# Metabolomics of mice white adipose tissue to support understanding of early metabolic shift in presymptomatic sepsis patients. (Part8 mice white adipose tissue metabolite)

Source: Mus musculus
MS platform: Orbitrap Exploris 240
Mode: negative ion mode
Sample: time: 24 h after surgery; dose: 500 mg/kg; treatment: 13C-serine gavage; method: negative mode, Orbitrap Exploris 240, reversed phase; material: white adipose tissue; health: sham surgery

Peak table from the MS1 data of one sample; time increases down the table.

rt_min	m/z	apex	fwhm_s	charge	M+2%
8.76	228.908	6.5e4	52	-	-
8.76	497.850	3.9e4	6	-	-
8.77	384.161	1.6e5	3	-	-
8.77	412.192	9.5e4	2	-	-
8.77	384.874	4.4e4	3	-	-
8.77	174.951	4.3e4	64	-	-
8.78	559.176	2.0e5	6	-	-
8.78	388.155	1.7e5	3	-	-
8.78	300.920	1.2e5	7	-	-
8.78	276.874	5.0e4	22	-	-
8.79	91.513	2.1e5	3	-	-
8.79	574.225	1.2e5	5	-	-
8.79	574.145	1.1e5	5	-	-
8.79	102.933	9.4e4	5	-	-
8.79	944.517	7.3e4	4	-	-
8.79	442.167	6.9e4	5	-	-
8.80	232.931	2.6e5	7	-	-
8.80	203.087	2.3e5	3	-	-
8.80	620.222	2.0e5	5	-	-
8.80	560.183	1.8e5	5	-	-
8.80	113.989	1.7e5	6	-	-
8.80	157.931	1.7e5	7	-	-
8.80	677.462	1.4e5	3	-	-
8.80	495.266	1.2e5	5	-	-
8.80	102.827	1.1e5	3	-	-
8.80	940.532	1.0e5	3	-	-
8.80	564.198	1.0e5	3	-	-
8.80	455.313	9.8e4	4	-	-
8.80	189.940	9.7e4	6	-	-
8.80	647.132	9.3e4	5	-	-
8.80	509.204	9.2e4	3	-	-
8.80	572.147	9.0e4	5	-	-
8.80	518.309	8.6e4	3	-	-
8.80	562.182	7.8e4	4	-	-
8.80	705.168	7.4e4	5	-	-
8.80	503.198	6.8e4	4	-	-
8.80	582.182	6.5e4	5	-	-
8.80	118.993	6.0e4	8	-	-
8.80	648.209	4.9e4	4	-	-
8.81	693.211	2.8e5	5	1	37
8.81	539.173	2.7e5	4	-	-
8.81	110.976	2.4e5	4	-	-
8.81	265.148	2.4e5	5	-	-
8.81	339.200	2.2e5	6	1	-
8.81	751.514	2.1e5	3	-	-
8.81	494.228	2.1e5	4	-	-
8.81	188.942	1.8e5	7	-	-
8.81	703.166	1.8e5	4	-	-
8.81	715.200	1.5e5	5	1	-
8.81	561.232	1.4e5	5	-	-
8.81	509.235	1.3e5	3	-	-
8.81	833.539	1.3e5	3	-	-
8.81	229.937	1.3e5	7	-	-
8.81	376.891	1.2e5	7	-	-
8.81	131.944	1.2e5	3	-	-
8.81	93.957	1.1e5	3	-	-
8.81	655.166	1.1e5	5	-	-
8.81	935.512	1.1e5	3	-	-
8.81	248.922	1.1e5	5	-	-
8.81	555.195	1.0e5	4	-	-
8.81	203.074	1.0e5	3	-	-
8.81	611.156	1.0e5	5	-	-
8.81	146.966	9.8e4	16	-	-
8.81	553.212	8.6e4	4	-	-
8.81	483.309	8.6e4	4	-	-
8.81	185.947	8.6e4	9	-	-
8.81	501.275	8.5e4	5	-	-
8.81	142.944	7.3e4	7	-	-
8.81	186.934	7.1e4	6	-	-
8.82	501.202	2.8e5	4	-	-
8.82	565.239	2.1e5	4	-	-
8.82	725.148	2.1e5	5	3	-
8.82	527.275	1.7e5	5	1	-
8.82	455.188	1.3e5	5	-	-
8.82	143.952	1.3e5	9	-	-
8.82	469.264	1.1e5	5	-	-
8.82	687.194	1.1e5	5	-	-
8.82	945.524	1.1e5	3	-	-
8.82	569.306	9.8e4	4	-	-
8.82	677.239	9.5e4	5	-	-
8.82	293.179	8.9e4	5	-	-
8.82	141.936	8.9e4	6	-	-
8.82	121.913	8.5e4	7	-	-
8.82	353.200	8.3e4	4	-	-
8.82	727.149	6.7e4	5	-	-
8.82	551.198	6.0e4	4	-	-
8.82	683.256	5.5e4	5	-	-
8.84	403.953	1.8e5	7	-	-
8.84	624.216	1.8e5	6	-	-
8.84	615.268	1.7e5	6	-	-
8.84	609.251	1.5e5	5	-	-
8.84	647.205	1.3e5	5	-	-
8.84	549.203	1.3e5	6	-	-
8.84	580.221	1.3e5	5	-	-
8.84	793.136	1.2e5	5	-	-
8.84	692.204	1.2e5	6	-	-
8.84	761.198	1.0e5	6	-	-
8.84	217.953	1.0e5	7	-	-
8.85	569.206	1.7e5	3	1	-
8.85	255.929	1.5e5	7	-	-
8.85	544.205	7.5e4	2	-	-
8.85	171.947	6.6e4	2	-	-
8.85	175.942	5.5e4	7	-	-
8.86	394.152	1.5e5	4	-	-
8.86	446.162	1.3e5	3	-	-
8.86	436.132	1.3e5	3	-	-
8.86	445.149	8.3e4	3	-	-
8.86	101.981	5.7e4	16	-	-
8.87	377.161	1.3e5	3	-	-
8.87	102.934	8.9e4	8	-	-
8.87	390.872	4.0e4	9	-	-
8.87	214.926	4.0e4	12	-	-
8.88	175.962	5.4e4	7	-	-
8.88	308.864	5.3e4	77	-	-
8.89	462.877	7.9e4	11	-	-
8.89	289.895	5.2e4	137	-	-
8.89	362.941	4.7e4	35	-	-
8.90	294.880	5.0e4	88	-	-
8.90	127.942	3.9e4	12	-	-
8.92	160.977	4.8e4	141	-	-
8.92	398.887	3.9e4	4	-	-
8.93	544.998	1.9e5	3	1	-
8.93	530.024	1.4e5	3	-	-
8.93	513.960	1.0e5	3	-	-
8.93	600.007	9.2e4	3	-	-
8.93	511.962	8.4e4	3	-	-
8.93	174.926	6.3e4	3	-	-
8.93	503.066	5.8e4	3	-	-
8.93	237.873	4.6e4	11	-	-
8.93	187.098	4.2e4	11	-	-
8.93	257.920	4.1e4	66	-	-
8.93	256.868	4.0e4	11	-	-
8.95	223.901	1.1e5	14	-	-
8.95	145.923	7.1e4	8	-	-
8.95	411.881	6.2e4	11	-	-
8.95	318.798	5.0e4	95	-	-
8.95	519.996	4.7e4	3	-	-
8.97	379.156	2.9e5	6	1	-
8.97	447.144	1.2e5	7	-	-
8.97	457.099	1.1e5	6	-	-
8.97	396.146	1.0e5	7	-	-
8.97	525.087	9.7e4	7	-	-
8.97	593.074	7.5e4	7	-	-
8.97	219.949	6.9e4	12	-	-
8.97	661.062	6.0e4	5	-	-
8.98	102.933	8.0e4	5	-	-
8.98	690.750	4.3e4	10	-	-
8.99	222.950	6.9e4	21	-	-
8.99	155.897	4.9e4	18	-	-
9.00	161.894	4.4e4	12	-	-
9.03	556.720	4.5e4	35	-	-
9.05	408.101	2.1e5	3	1	40
9.05	418.130	1.6e5	3	-	-
9.05	398.072	9.9e4	3	-	-
9.05	400.069	7.9e4	3	-	-
9.05	492.167	4.6e4	4	-	-
9.05	270.971	4.4e4	10	-	-
9.05	654.805	4.0e4	14	-	-
9.07	482.138	1.2e5	5	-	-
9.07	489.175	5.8e4	3	-	-
9.07	480.140	5.2e4	5	-	-
9.07	231.871	4.6e4	71	-	-
9.08	128.878	1.5e5	85	-	-
9.08	738.022	7.6e4	3	-	-
9.08	102.933	7.1e4	7	-	-
9.08	189.858	7.1e4	45	-	-
9.08	417.208	6.7e4	4	-	-
9.08	434.137	6.0e4	3	-	-
9.08	164.836	5.7e4	85	-	-
9.08	510.083	5.2e4	4	-	-
9.08	384.873	4.7e4	16	-	-
9.08	593.099	4.6e4	3	-	-
9.09	495.115	2.5e5	5	1	38
9.09	459.139	1.9e5	5	1	-
9.09	514.148	1.7e5	5	-	-
9.09	550.125	6.9e4	5	-	-
9.09	383.220	6.3e4	4	-	-
9.09	444.165	5.8e4	5	-	-
9.09	476.104	4.9e4	3	-	-
9.09	498.104	4.3e4	9	-	-
9.09	592.092	4.2e4	3	-	-
9.09	175.942	4.2e4	15	-	-
9.09	204.897	3.9e4	33	-	-
9.10	455.188	5.7e4	9	-	-
9.11	171.947	4.1e4	11	-	-
9.13	522.192	9.5e4	4	-	-
9.14	532.220	2.2e5	3	1	33
9.14	542.249	2.1e5	3	1	-
9.14	191.932	6.4e4	74	-	-
9.14	545.198	5.6e4	3	-	-
9.14	175.961	4.8e4	9	-	-
9.14	555.226	4.4e4	3	-	-
9.14	660.824	4.4e4	30	-	-
9.14	103.920	4.0e4	22	-	-
9.15	541.824	4.5e4	14	-	-
9.16	172.894	4.9e4	33	-	-
9.18	189.940	4.0e4	8	-	-
9.19	489.214	2.4e5	3	-	-
9.19	223.901	1.3e5	10	-	-
9.19	557.201	1.1e5	3	-	-
9.19	506.205	1.1e5	5	-	-
9.20	567.157	6.7e4	4	-	-
9.20	635.145	5.2e4	3	-	-
9.20	106.944	4.5e4	22	-	-
9.20	174.926	4.1e4	31	-	-
9.20	271.228	4.1e4	5	-	-
9.21	416.151	5.1e4	5	-	-
9.22	219.951	8.3e4	22	-	-
9.22	406.122	5.6e4	5	-	-
9.22	121.923	3.9e4	18	-	-
9.24	738.767	5.2e4	34	-	-
9.25	102.933	7.1e4	3	-	-
9.25	327.906	4.5e4	27	-	-
9.25	530.792	4.1e4	25	-	-
9.26	709.991	2.1e5	3	1	26
9.26	421.078	1.8e5	4	-	-
9.26	373.204	1.1e5	4	-	-
9.26	418.130	1.1e5	4	-	-
9.26	480.103	1.1e5	5	1	-
9.26	699.962	9.9e4	3	1	47
9.26	510.133	8.8e4	5	-	-
9.26	431.107	8.3e4	3	-	-
9.26	402.066	7.0e4	3	-	-
9.26	564.060	6.5e4	3	-	-
9.26	470.074	6.3e4	4	-	-
9.26	436.046	5.2e4	3	-	-
9.26	434.049	5.0e4	3	-	-
9.26	423.076	4.8e4	3	-	-
9.26	496.790	4.4e4	31	-	-
9.27	520.162	9.5e4	4	-	-
9.27	490.132	5.2e4	3	-	-
9.29	219.951	8.8e4	5	-	-
9.31	619.289	1.0e5	4	-	-
9.31	102.934	7.9e4	3	-	-
9.31	669.749	4.2e4	34	-	-
9.32	371.292	8.2e4	3	-	-
9.32	250.145	8.1e4	3	-	-
9.32	178.904	4.5e4	30	-	-
9.33	199.887	5.3e4	40	-	-
9.33	598.854	4.2e4	34	-	-
9.35	219.951	9.8e4	20	-	-
9.35	102.934	7.2e4	3	-	-
9.36	221.842	5.1e4	7	-	-
9.36	544.819	4.4e4	33	-	-
9.36	654.805	3.9e4	19	-	-
9.41	361.167	1.0e5	3	-	-
9.41	378.157	6.9e4	4	-	-
9.41	224.909	5.8e4	25	-	-
9.43	492.195	2.7e5	11	1	39
9.43	102.934	9.0e4	13	-	-
9.43	554.169	5.5e4	10	-	-
9.43	197.902	5.3e4	71	-	-
9.43	519.778	4.3e4	56	-	-
9.44	564.197	8.1e4	11	-	-
9.44	515.201	6.4e4	11	-	-
9.44	518.143	5.8e4	6	-	-
9.44	171.947	4.6e4	18	-	-
9.44	486.160	4.5e4	5	-	-
9.44	83.931	4.4e4	15	-	-
9.44	131.944	4.3e4	24	-	-
9.44	457.298	4.1e4	9	-	-
9.45	461.160	1.2e5	7	-	-
9.45	505.173	1.1e5	11	1	32
9.45	607.090	6.4e4	7	-	-
9.45	617.046	4.1e4	5	-	-
9.45	271.874	4.1e4	4	-	-
9.46	393.172	2.7e5	8	1	-
9.46	471.115	1.5e5	7	-	-
9.46	502.224	1.2e5	10	-	-
9.46	410.162	1.1e5	7	-	-
9.46	794.084	9.5e4	9	1	34
9.46	539.102	8.9e4	8	-	-
9.46	675.078	6.2e4	6	-	-
9.46	784.056	5.9e4	9	-	-
9.46	175.942	5.1e4	89	-	-
9.46	562.316	4.7e4	3	-	-
9.47	666.060	5.7e4	14	-	-
9.47	529.147	4.9e4	7	-	-
9.49	573.332	1.9e5	4	1	-
9.51	338.873	4.3e4	48	-	-
9.51	380.922	4.1e4	62	-	-
9.52	147.939	3.9e4	30	-	-
9.54	270.971	4.9e4	39	-	-
9.54	591.987	4.5e4	5	-	-
9.54	127.942	4.2e4	29	-	-
9.54	238.858	4.0e4	54	-	-
9.55	617.358	1.4e5	4	1	-
9.55	165.844	4.2e4	26	-	-
9.55	206.855	4.0e4	43	-	-
9.58	538.316	5.4e4	3	-	-
9.59	661.385	7.6e4	4	-	-
9.59	766.695	4.0e4	12	-	-
9.60	358.841	5.0e4	95	-	-
9.61	241.914	8.3e4	11	-	-
9.61	174.926	5.3e4	57	-	-
9.61	223.951	4.2e4	34	-	-
9.61	114.949	4.0e4	10	-	-
9.62	705.411	6.2e4	3	-	-
9.62	330.827	3.9e4	20	-	-
9.63	223.901	1.2e5	33	-	-
9.65	102.933	6.3e4	5	-	-
9.65	178.904	4.4e4	23	-	-
9.65	228.897	4.1e4	11	-	-
9.66	517.779	3.9e4	39	-	-
9.66	384.874	3.9e4	18	-	-
9.67	793.690	4.4e4	54	-	-
9.68	256.921	3.9e4	7	-	-
9.69	446.089	5.3e4	3	-	-
9.70	147.942	3.9e4	27	-	-
9.71	219.950	8.2e4	5	-	-
9.72	452.923	4.2e4	25	-	-
9.72	156.895	4.2e4	37	-	-
9.74	477.778	3.9e4	5	-	-
9.75	219.951	8.7e4	5	-	-
9.75	414.851	4.6e4	101	-	-
9.77	616.769	4.4e4	13	-	-
9.78	223.901	1.1e5	7	-	-
9.78	121.905	8.4e4	44	-	-
9.78	235.827	5.3e4	9	-	-
9.78	284.878	4.9e4	26	-	-
9.78	397.138	4.8e4	17	-	-
9.79	219.951	9.0e4	7	-	-
9.79	619.767	5.6e4	99	-	-
9.79	143.932	5.5e4	22	-	-
9.81	102.934	7.8e4	10	-	-
9.83	669.750	4.0e4	21	-	-
9.83	251.938	4.0e4	99	-	-
9.83	83.931	4.0e4	26	-	-
9.84	201.867	4.8e4	19	-	-
9.84	259.872	4.1e4	13	-	-
9.85	219.950	9.3e4	14	-	-
9.85	489.825	4.8e4	78	-	-
9.88	756.739	4.1e4	11	-	-
9.88	146.884	3.9e4	33	-	-
9.90	498.785	4.2e4	45	-	-
9.92	673.742	4.6e4	41	-	-
9.95	672.780	4.4e4	74	-	-
9.96	541.824	4.9e4	61	-	-
9.98	596.010	2.5e5	4	1	64
9.98	362.941	5.3e4	16	-	-
9.98	209.919	4.2e4	5	-	-
10.01	544.818	4.4e4	62	-	-
10.01	160.893	4.2e4	18	-	-
10.01	576.863	3.9e4	31	-	-
10.02	588.331	1.2e5	5	1	-
10.02	390.872	4.6e4	60	-	-
10.02	271.874	4.1e4	45	-	-
10.03	475.175	6.2e4	9	-	-
10.04	407.187	1.4e5	6	1	-
10.04	564.331	8.6e4	4	-	-
10.04	102.934	8.1e4	5	-	-
10.04	424.178	4.2e4	6	-	-
10.04	621.106	4.1e4	3	-	-
10.05	328.098	2.8e5	4	1	-
10.05	341.076	6.8e4	4	-	-
10.05	390.099	6.5e4	4	-	-
10.05	485.131	6.4e4	6	-	-
10.05	370.041	4.9e4	3	-	-
10.05	206.855	4.2e4	81	-	-
10.05	318.070	4.0e4	3	-	-
10.06	384.874	3.9e4	40	-	-
10.07	260.917	5.3e4	16	-	-
10.07	327.831	5.3e4	57	-	-
10.07	257.920	4.9e4	25	-	-
10.09	219.951	9.2e4	19	-	-
10.09	102.934	8.6e4	10	-	-
10.09	262.858	4.3e4	18	-	-
10.09	136.984	4.1e4	16	-	-
10.11	175.961	5.9e4	31	-	-
10.11	250.884	5.1e4	140	-	-
10.11	573.789	4.4e4	52	-	-
10.11	598.854	4.3e4	60	-	-
10.12	325.907	4.0e4	30	-	-
10.13	212.921	5.4e4	21	-	-
10.14	407.879	4.7e4	81	-	-
10.14	209.919	4.3e4	7	-	-
10.14	327.906	4.0e4	39	-	-
10.16	657.749	5.8e4	257	-	-
10.16	191.932	4.7e4	7	-	-
10.17	223.901	1.2e5	31	-	-
10.18	219.951	1.1e5	11	-	-
10.19	172.894	4.4e4	69	-	-
10.20	462.878	8.5e4	66	-	-
10.21	474.192	5.5e4	52	-	-
10.23	464.803	5.0e4	25	-	-
10.23	384.935	4.9e4	195	-	-
10.23	338.874	3.9e4	37	-	-
10.26	426.829	5.4e4	53	-	-
10.26	158.939	4.1e4	89	-	-
10.26	83.931	4.0e4	14	-	-
10.27	690.749	4.6e4	49	-	-
10.27	452.923	4.5e4	35	-	-
10.28	231.871	4.1e4	13	-	-
10.30	530.867	6.3e4	7	-	-
10.30	132.923	4.2e4	26	-	-
10.31	187.889	4.4e4	124	-	-
10.33	102.934	8.6e4	11	-	-
10.33	507.876	3.9e4	12	-	-
10.35	297.925	4.6e4	78	-	-
10.36	223.901	1.1e5	11	-	-
